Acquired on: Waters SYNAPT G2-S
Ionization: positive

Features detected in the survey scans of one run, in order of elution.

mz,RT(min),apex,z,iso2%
597.852,26.96,6.9e2,-,-
438.259,26.96,5.1e2,-,-
277.041,26.96,4.2e2,-,-
533.338,26.96,7.0e2,2,-
546.991,26.96,3.7e2,-,-
478.290,26.96,9.7e2,-,-
655.377,26.96,8.4e2,1,-
239.147,26.96,3.9e2,-,-
695.927,26.96,3.8e2,-,-
483.631,26.97,7.3e2,-,-
452.933,26.97,4.6e2,-,-
612.346,26.97,3.8e2,2,-
121.101,26.97,3.8e2,-,-
396.541,26.98,4.1e2,-,-
642.883,26.99,5.6e2,-,-
674.889,26.99,4.2e2,-,-
546.312,26.99,4.0e2,-,-
466.943,27.00,8.9e2,3,-
448.948,27.00,8.6e2,-,-
469.291,27.00,6.5e2,-,-
589.338,27.00,4.8e2,-,-
628.378,27.00,4.8e2,-,-
707.907,27.00,3.9e2,-,-
283.176,27.00,3.8e2,-,-
677.390,27.00,3.6e2,-,-
463.949,27.00,7.9e2,-,-
541.321,27.00,3.8e2,-,-
523.301,27.00,3.7e2,-,-
581.670,27.00,3.5e2,-,-
716.936,27.01,7.0e2,-,-
208.169,27.01,3.7e2,-,-
443.933,27.01,6.6e2,-,-
472.618,27.01,1.1e3,-,-
483.632,27.01,7.7e2,-,-
655.378,27.01,7.5e2,2,-
621.366,27.01,4.4e2,-,-
708.415,27.01,4.3e2,-,-
478.621,27.01,3.6e2,-,-
717.437,27.02,5.0e2,-,-
541.651,27.02,4.7e2,-,-
520.964,27.02,3.6e2,3,-
458.279,27.03,8.8e2,-,-
444.580,27.03,6.8e2,-,-
567.325,27.03,5.3e2,-,-
535.642,27.03,5.1e2,-,-
665.392,27.04,5.2e2,-,-
620.864,27.04,1.1e3,-,-
226.180,27.04,6.3e2,-,-
476.941,27.04,5.6e2,-,-
546.983,27.04,5.0e2,-,-
472.949,27.04,1.0e3,-,-
258.149,27.04,6.5e2,-,-
562.335,27.04,4.8e2,-,-
238.161,27.04,4.0e2,-,-
454.280,27.05,6.1e2,-,-
682.874,27.05,4.7e2,-,-
423.247,27.05,3.9e2,-,-
437.929,27.06,1.1e3,-,-
452.597,27.06,6.5e2,-,-
515.625,27.06,4.9e2,-,-
708.423,27.06,4.6e2,-,-
547.324,27.06,3.9e2,-,-
134.118,27.06,3.8e2,-,-
407.906,27.06,3.5e2,-,-
716.931,27.06,9.3e2,-,-
575.841,27.06,4.1e2,-,-
428.248,27.06,4.0e2,-,-
449.275,27.07,8.4e2,-,-
422.912,27.07,7.8e2,-,-
664.901,27.07,5.7e2,-,-
217.104,27.07,4.7e2,-,-
110.009,27.07,4.7e2,-,-
633.363,27.07,4.4e2,-,-
173.164,27.07,3.5e2,-,-
318.927,27.07,5.2e2,-,-
105.074,27.07,4.4e2,-,-
529.968,27.07,4.2e2,3,-
454.284,27.07,8.6e2,3,-
535.979,27.07,4.4e2,-,-
422.581,27.08,1.1e3,-,-
655.875,27.08,6.3e2,-,-
468.953,27.08,5.8e2,-,-
347.206,27.08,5.3e2,-,-
482.620,27.08,4.4e2,-,-
488.293,27.08,4.1e2,-,-
259.257,27.08,3.8e2,-,-
159.083,27.08,4.6e2,-,-
133.103,27.08,4.1e2,-,-
606.367,27.08,3.9e2,-,-
357.876,27.08,3.6e2,-,-
643.377,27.08,3.5e2,-,-
589.336,27.09,4.8e2,-,-
215.128,27.09,4.7e2,-,-
546.992,27.09,4.3e2,-,-
598.343,27.09,3.8e2,2,-
283.174,27.09,4.2e2,-,-
477.962,27.10,9.0e2,-,-
467.275,27.10,7.5e2,-,-
675.382,27.10,5.2e2,-,-
685.897,27.10,5.2e2,-,-
